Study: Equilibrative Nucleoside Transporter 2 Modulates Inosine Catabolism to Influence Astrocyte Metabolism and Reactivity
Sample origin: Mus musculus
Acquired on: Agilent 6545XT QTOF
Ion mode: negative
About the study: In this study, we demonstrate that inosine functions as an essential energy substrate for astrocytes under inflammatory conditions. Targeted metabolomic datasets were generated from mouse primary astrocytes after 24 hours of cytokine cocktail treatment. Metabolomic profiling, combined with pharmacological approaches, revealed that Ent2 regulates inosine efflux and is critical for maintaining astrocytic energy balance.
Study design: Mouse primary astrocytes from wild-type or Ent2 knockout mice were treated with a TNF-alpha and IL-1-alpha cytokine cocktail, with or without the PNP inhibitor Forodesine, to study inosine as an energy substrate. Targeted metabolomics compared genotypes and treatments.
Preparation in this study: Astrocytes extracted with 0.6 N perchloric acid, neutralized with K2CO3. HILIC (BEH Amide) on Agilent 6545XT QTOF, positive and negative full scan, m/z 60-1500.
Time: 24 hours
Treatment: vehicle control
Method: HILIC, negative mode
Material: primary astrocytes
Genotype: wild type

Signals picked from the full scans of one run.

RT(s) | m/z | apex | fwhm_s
253 | 85.0 | 1.5e4 | 5
253 | 129.0 | 1.2e3 | 5
254 | 131.0 | 5.1e2 | 5
254 | 87.0 | 1.9e3 | 4
256 | 536.1 | 1.3e3 | 4
256 | 79.0 | 1.2e3 | 5
256 | 214.0 | 6.0e3 | 5
256 | 140.0 | 8.4e2 | 5
258 | 100.9 | 6.0e3 | 71
259 | 98.9 | 2.3e4 | 71
259 | 320.1 | 5.8e2 | 2
261 | 239.1 | 4.7e2 | 6
262 | 179.1 | 5.6e4 | 5
262 | 359.1 | 9.9e2 | 5
263 | 161.0 | 3.6e3 | 5
263 | 87.0 | 3.1e3 | 5
263 | 125.0 | 1.1e3 | 4
263 | 99.0 | 9.9e2 | 7
263 | 71.0 | 6.2e2 | 6
266 | 173.0 | 4.1e2 | 16
266 | 117.0 | 9.4e2 | 8
267 | 73.0 | 3.4e3 | 4
269 | 421.1 | 2.4e4 | 3
269 | 306.1 | 5.1e3 | 3
269 | 88.0 | 3.4e3 | 3
269 | 130.1 | 2.0e3 | 3
269 | 174.0 | 2.0e3 | 3
269 | 147.0 | 8.1e2 | 4
269 | 103.0 | 5.3e2 | 3
269 | 129.0 | 5.2e2 | 5
269 | 101.0 | 5.1e2 | 4
269 | 497.0 | 4.1e2 | 3
269 | 459.0 | 1.4e3 | 3
269 | 115.0 | 6.1e2 | 3
269 | 272.1 | 5.6e2 | 2
272 | 102.1 | 2.2e4 | 3
272 | 146.0 | 1.8e4 | 3
272 | 128.0 | 3.4e3 | 4
272 | 184.0 | 1.9e3 | 4
272 | 168.0 | 1.1e3 | 4
274 | 61.0 | 4.2e2 | 3
277 | 307.1 | 9.6e2 | 4
278 | 154.0 | 5.0e2 | 4
278 | 88.0 | 9.9e3 | 4
278 | 132.0 | 9.6e3 | 3
279 | 170.0 | 7.1e2 | 5
279 | 71.0 | 3.9e3 | 4
280 | 133.0 | 5.3e3 | 4
280 | 115.0 | 5.0e3 | 4
280 | 89.0 | 1.5e3 | 4
280 | 73.0 | 2.4e3 | 5
281 | 181.1 | 3.9e2 | 3
282 | 225.1 | 2.9e3 | 4
282 | 110.1 | 3.9e2 | 4
282 | 160.1 | 7.5e2 | 4
282 | 116.1 | 3.9e2 | 4
291 | 386.0 | 7.6e2 | 2
292 | 79.0 | 2.4e3 | 4
292 | 81.0 | 1.6e3 | 4
297 | 61.0 | 5.2e2 | 25
301 | 346.1 | 2.9e3 | 3
303 | 157.0 | 7.2e2 | 25
306 | 644.0 | 1.1e3 | 3
306 | 606.1 | 1.4e4 | 3
306 | 628.1 | 4.3e2 | 2
307 | 121.0 | 2.3e3 | 5
307 | 97.0 | 6.2e3 | 3
307 | 146.0 | 2.4e3 | 3
307 | 662.1 | 1.1e3 | 4
307 | 540.1 | 8.4e2 | 4
307 | 80.0 | 8.3e2 | 3
307 | 190.0 | 5.7e2 | 4
309 | 333.1 | 1.3e3 | 4
312 | 197.0 | 6.2e2 | 21
312 | 157.0 | 5.4e2 | 4
313 | 154.9 | 1.6e3 | 21
313 | 61.0 | 4.6e2 | 4
313 | 173.0 | 1.6e3 | 22
314 | 487.1 | 7.6e2 | 3
314 | 428.0 | 4.7e2 | 2
315 | 323.0 | 6.9e3 | 3
315 | 121.0 | 2.4e3 | 10
315 | 146.0 | 3.6e3 | 5
315 | 77.0 | 1.4e3 | 12
315 | 401.0 | 7.2e2 | 2
316 | 79.0 | 5.8e4 | 3
316 | 210.0 | 2.3e3 | 3
316 | 97.0 | 1.2e3 | 3
316 | 303.1 | 1.0e3 | 2
316 | 248.0 | 9.0e2 | 3
316 | 190.0 | 8.8e2 | 4
316 | 232.0 | 7.6e2 | 3
316 | 285.1 | 7.3e2 | 2
316 | 524.1 | 3.1e3 | 2
318 | 85.0 | 3.3e3 | 3
318 | 95.0 | 1.1e3 | 45
318 | 129.0 | 4.3e2 | 2
318 | 119.0 | 2.2e3 | 43
318 | 136.9 | 5.6e2 | 6
320 | 445.1 | 1.9e3 | 3
320 | 197.0 | 7.2e2 | 7
320 | 141.0 | 5.2e2 | 6
320 | 565.0 | 1.0e3 | 3
321 | 347.0 | 8.7e3 | 3
321 | 59.0 | 7.1e2 | 7
321 | 385.0 | 6.4e2 | 3
322 | 77.0 | 4.9e3 | 52
322 | 154.9 | 1.9e3 | 6
322 | 173.0 | 1.7e3 | 7
323 | 165.0 | 6.0e2 | 11
324 | 229.0 | 4.7e2 | 2
326 | 330.9 | 9.7e2 | 8
326 | 232.9 | 9.6e2 | 10
326 | 428.9 | 8.6e2 | 7
326 | 154.0 | 4.5e2 | 2
326 | 194.9 | 2.1e4 | 5
326 | 236.9 | 5.5e3 | 4
326 | 414.8 | 1.8e3 | 3
326 | 254.9 | 1.7e3 | 4
326 | 174.9 | 1.7e3 | 4
326 | 390.9 | 1.2e3 | 6
326 | 334.9 | 1.1e3 | 5
326 | 296.9 | 8.0e2 | 6
326 | 314.9 | 5.8e2 | 6
326 | 234.9 | 5.3e2 | 8
327 | 79.0 | 5.0e5 | 9
327 | 97.0 | 1.7e5 | 5
327 | 176.9 | 9.5e3 | 6
327 | 292.9 | 5.2e3 | 6
327 | 278.9 | 3.1e3 | 6
327 | 63.0 | 2.6e3 | 9
327 | 156.9 | 1.3e3 | 5
327 | 99.0 | 7.2e2 | 6
327 | 488.9 | 6.6e2 | 5
327 | 199.0 | 5.5e2 | 6
327 | 354.1 | 5.3e2 | 2
327 | 512.8 | 5.0e2 | 4
327 | 81.0 | 1.5e3 | 11
327 | 216.9 | 8.0e2 | 8
327 | 316.9 | 5.5e2 | 3
327 | 260.9 | 5.1e2 | 6
327 | 314.9 | 4.6e2 | 9
328 | 158.9 | 8.6e2 | 4
328 | 426.0 | 3.0e4 | 3
329 | 524.0 | 5.9e2 | 2
331 | 322.0 | 1.4e3 | 3
331 | 178.9 | 7.1e2 | 10
333 | 167.0 | 4.9e3 | 3
333 | 140.0 | 5.2e3 | 4
334 | 238.0 | 5.2e2 | 3
336 | 117.0 | 4.9e2 | 3
337 | 73.0 | 8.7e2 | 3
338 | 185.0 | 2.0e3 | 4
340 | 147.0 | 1.5e3 | 11
340 | 103.0 | 5.7e2 | 6
340 | 101.0 | 4.0e2 | 3
340 | 129.0 | 1.7e3 | 14
341 | 726.1 | 2.6e3 | 3
341 | 362.6 | 1.5e3 | 3
341 | 83.0 | 1.1e3 | 42
341 | 363.1 | 6.2e2 | 2
342 | 403.0 | 1.3e3 | 3
344 | 87.0 | 1.0e4 | 14
344 | 111.0 | 7.8e3 | 14
344 | 168.0 | 3.9e3 | 6
344 | 337.0 | 5.5e2 | 13
345 | 85.0 | 6.1e3 | 15
345 | 59.0 | 3.9e2 | 9
345 | 242.1 | 8.1e2 | 4
346 | 191.0 | 1.1e4 | 15
349 | 192.0 | 6.6e2 | 14
350 | 295.0 | 1.8e3 | 11
350 | 234.9 | 8.9e2 | 7
350 | 174.9 | 1.8e3 | 9
350 | 294.0 | 4.6e2 | 10
350 | 155.0 | 4.5e2 | 10
351 | 85.0 | 4.4e2 | 21
351 | 194.9 | 6.0e2 | 6
353 | 426.0 | 9.5e2 | 5
353 | 506.0 | 6.7e4 | 4
353 | 579.0 | 1.7e4 | 2
353 | 543.9 | 1.4e3 | 7
353 | 528.0 | 9.2e2 | 5
354 | 217.0 | 5.1e2 | 9
354 | 588.0 | 4.6e2 | 4
355 | 320.1 | 2.0e4 | 3
355 | 302.1 | 1.3e4 | 3
355 | 240.1 | 4.6e3 | 4
355 | 110.0 | 3.5e3 | 3
355 | 216.1 | 2.0e3 | 3
355 | 196.1 | 6.7e2 | 4
355 | 172.1 | 6.4e2 | 3
355 | 424.0 | 6.2e2 | 3
355 | 128.0 | 5.0e2 | 3
355 | 442.0 | 4.5e2 | 2
355 | 284.0 | 4.3e2 | 2
358 | 97.0 | 4.4e3 | 17
358 | 273.0 | 4.3e2 | 4
359 | 174.9 | 1.6e3 | 7
359 | 234.9 | 6.9e2 | 7
359 | 85.0 | 4.1e3 | 15
361 | 592.6 | 5.9e2 | 2
362 | 435.1 | 5.5e2 | 14
362 | 442.0 | 1.2e3 | 4
363 | 436.1 | 2.7e3 | 3
363 | 259.0 | 1.2e3 | 3
363 | 422.1 | 8.9e2 | 3
364 | 59.0 | 4.5e2 | 11
364 | 173.1 | 3.9e2 | 2
366 | 197.0 | 4.6e2 | 9
366 | 141.0 | 4.3e2 | 6
366 | 173.0 | 1.4e3 | 7
366 | 154.9 | 1.2e3 | 6
366 | 173.1 | 5.9e2 | 3
367 | 232.9 | 3.9e2 | 3
368 | 483.0 | 2.5e3 | 3
369 | 403.6 | 8.8e2 | 4
370 | 305.6 | 6.4e2 | 4
370 | 304.1 | 4.4e2 | 5
370 | 611.1 | 4.3e4 | 4
370 | 306.1 | 1.1e3 | 5
370 | 272.1 | 1.1e3 | 4
370 | 649.1 | 9.2e2 | 5
370 | 633.1 | 7.1e2 | 5
370 | 128.0 | 4.9e2 | 3
370 | 742.1 | 4.0e2 | 2
371 | 305.1 | 2.4e3 | 4
374 | 230.5 | 8.9e2 | 3
374 | 435.1 | 5.2e2 | 10
379 | 85.0 | 1.8e3 | 6
379 | 482.0 | 8.1e2 | 5
380 | 535.1 | 7.5e2 | 3
385 | 145.1 | 1.7e3 | 7
386 | 85.0 | 1.7e3 | 5
387 | 522.0 | 1.7e3 | 5
387 | 435.1 | 5.6e2 | 5
395 | 79.0 | 4.1e3 | 6
395 | 116.9 | 4.9e2 | 76
398 | 121.0 | 2.9e3 | 291
398 | 85.0 | 9.6e2 | 4
400 | 77.0 | 1.6e3 | 140
406 | 79.0 | 3.1e3 | 3
408 | 159.1 | 5.5e2 | 5
408 | 234.0 | 4.0e2 | 39
410 | 79.0 | 3.1e3 | 4
415 | 79.0 | 2.7e3 | 2
416 | 197.0 | 1.6e3 | 37
419 | 79.0 | 2.9e3 | 15
420 | 234.0 | 4.4e2 | 6
427 | 234.0 | 4.5e2 | 6
428 | 62.0 | 4.3e2 | 42
428 | 85.0 | 6.0e2 | 6
433 | 234.0 | 4.9e2 | 6
436 | 165.0 | 7.9e2 | 145
438 | 85.0 | 5.3e2 | 9
441 | 79.0 | 2.0e3 | 7
443 | 85.0 | 5.7e2 | 3
443 | 234.0 | 4.7e2 | 16
443 | 257.0 | 4.0e2 | 11
448 | 85.0 | 5.6e2 | 10
449 | 176.9 | 5.3e2 | 79
451 | 292.9 | 4.0e2 | 23
452 | 62.0 | 3.9e2 | 19
452 | 232.9 | 1.7e3 | 56
452 | 435.1 | 4.6e2 | 19
456 | 1239.9 | 4.9e2 | 3
456 | 1239.4 | 4.2e2 | 3
456 | 1239.6 | 5.3e2 | 3
460 | 233.9 | 4.2e2 | 36
463 | 234.0 | 5.7e2 | 44
467 | 85.0 | 5.3e2 | 10
477 | 167.0 | 4.2e2 | 12
478 | 85.0 | 6.5e2 | 74
481 | 116.9 | 4.4e2 | 51
482 | 191.0 | 1.3e3 | 115
483 | 62.0 | 4.0e2 | 9
486 | 111.0 | 6.8e2 | 109
486 | 197.0 | 2.1e3 | 65
490 | 194.9 | 9.3e2 | 229
506 | 120.0 | 3.9e2 | 15
507 | 79.0 | 1.4e3 | 11
508 | 483.7 | 4.0e2 | 12
509 | 83.0 | 4.9e2 | 19
515 | 426.1 | 3.9e2 | 13
516 | 483.7 | 4.1e2 | 20
517 | 197.0 | 1.8e3 | 32
517 | 79.0 | 1.3e3 | 16
518 | 436.1 | 3.9e2 | 50
520 | 417.1 | 4.6e2 | 72
523 | 260.1 | 4.1e2 | 10
524 | 252.0 | 4.8e2 | 37
525 | 120.0 | 4.2e2 | 22
525 | 175.0 | 7.5e2 | 237
526 | 197.0 | 1.7e3 | 4
530 | 197.0 | 2.2e3 | 39
531 | 136.9 | 2.3e3 | 237
532 | 173.0 | 1.1e4 | 238
532 | 154.9 | 8.5e3 | 238
532 | 683.3 | 1.1e3 | 14
533 | 79.0 | 1.0e3 | 7
534 | 174.0 | 9.3e2 | 233
536 | 179.0 | 5.5e2 | 309
536 | 155.9 | 7.8e2 | 232
536 | 156.9 | 6.4e2 | 201
538 | 477.7 | 4.1e2 | 30
540 | 78.0 | 7.2e2 | 249
540 | 463.1 | 4.1e2 | 5
541 | 79.0 | 1.0e3 | 3
546 | 79.0 | 1.1e3 | 5
548 | 79.0 | 1.0e3 | 2
549 | 232.9 | 2.6e3 | 237
551 | 79.0 | 1.1e3 | 2
557 | 79.0 | 1.1e3 | 6
559 | 463.1 | 3.9e2 | 20
561 | 95.0 | 2.2e3 | 337
561 | 120.0 | 4.3e2 | 8
566 | 79.0 | 1.2e3 | 6
567 | 119.0 | 2.9e3 | 361
567 | 176.9 | 5.1e2 | 240
569 | 197.0 | 1.8e3 | 20
572 | 79.0 | 1.3e3 | 11
574 | 77.0 | 1.0e4 | 334
574 | 120.0 | 5.2e2 | 3
579 | 97.0 | 5.1e2 | 33
581 | 79.0 | 1.1e3 | 3
583 | 120.0 | 4.6e2 | 2
583 | 281.1 | 4.1e2 | 8
584 | 120.0 | 4.0e2 | 5
589 | 478.1 | 3.9e2 | 3
590 | 197.0 | 1.6e3 | 5
591 | 79.0 | 1.2e3 | 7
595 | 120.0 | 4.5e2 | 7
595 | 233.0 | 4.1e2 | 61
602 | 97.0 | 4.8e2 | 19
602 | 478.1 | 4.1e2 | 11
603 | 79.0 | 1.0e3 | 3
606 | 463.1 | 4.5e2 | 16
608 | 197.0 | 1.7e3 | 39
608 | 120.0 | 4.4e2 | 14
609 | 281.5 | 5.0e2 | 13
612 | 466.9 | 4.1e2 | 34
612 | 167.0 | 4.6e2 | 145
612 | 608.1 | 4.0e2 | 15
613 | 79.0 | 9.4e2 | 8
616 | 463.0 | 4.2e2 | 9
619 | 120.0 | 4.1e2 | 9
620 | 79.0 | 8.9e2 | 4
621 | 120.0 | 4.6e2 | 3
622 | 79.0 | 1.1e3 | 3
625 | 463.0 | 4.5e2 | 5
627 | 120.0 | 4.4e2 | 6
628 | 79.0 | 1.1e3 | 5
629 | 463.1 | 4.8e2 | 11
629 | 608.1 | 4.1e2 | 10
630 | 120.0 | 5.1e2 | 6
632 | 272.1 | 4.4e2 | 14
633 | 79.0 | 9.5e2 | 7
633 | 462.6 | 4.1e2 | 5
636 | 396.9 | 6.1e2 | 89
639 | 79.0 | 9.9e2 | 15
639 | 120.0 | 4.7e2 | 8
640 | 197.0 | 1.8e3 | 36
641 | 120.0 | 4.3e2 | 2
642 | 463.0 | 4.6e2 | 3
644 | 462.7 | 4.6e2 | 21
645 | 120.0 | 5.1e2 | 8
647 | 66.0 | 3.9e2 | 12
648 | 463.0 | 6.0e2 | 4
651 | 463.0 | 5.2e2 | 3
651 | 467.1 | 4.5e2 | 15
652 | 120.0 | 5.6e2 | 9
653 | 79.0 | 9.3e2 | 3
655 | 272.1 | 4.3e2 | 5
656 | 79.0 | 8.2e2 | 3
656 | 396.9 | 6.6e2 | 5
658 | 456.1 | 4.3e2 | 12
659 | 463.0 | 5.1e2 | 7
662 | 120.0 | 4.8e2 | 3
664 | 121.0 | 2.2e3 | 3
665 | 79.0 | 8.3e2 | 8
665 | 463.0 | 5.9e2 | 16
667 | 79.0 | 8.1e2 | 7
667 | 120.0 | 5.5e2 | 5
671 | 396.9 | 6.1e2 | 14
671 | 167.0 | 4.3e2 | 32
671 | 197.0 | 1.5e3 | 4
671 | 79.0 | 8.7e2 | 3
675 | 121.0 | 2.0e3 | 61
675 | 120.0 | 5.5e2 | 4
676 | 257.0 | 8.6e2 | 166
677 | 463.0 | 5.5e2 | 6
677 | 234.9 | 4.9e2 | 169
677 | 120.0 | 4.9e2 | 4
678 | 79.0 | 1.1e3 | 9
678 | 468.7 | 6.0e2 | 68
679 | 463.0 | 5.6e2 | 3
680 | 292.9 | 1.2e3 | 162
681 | 234.0 | 7.0e2 | 89
681 | 97.0 | 4.7e2 | 9
681 | 312.0 | 4.6e2 | 11
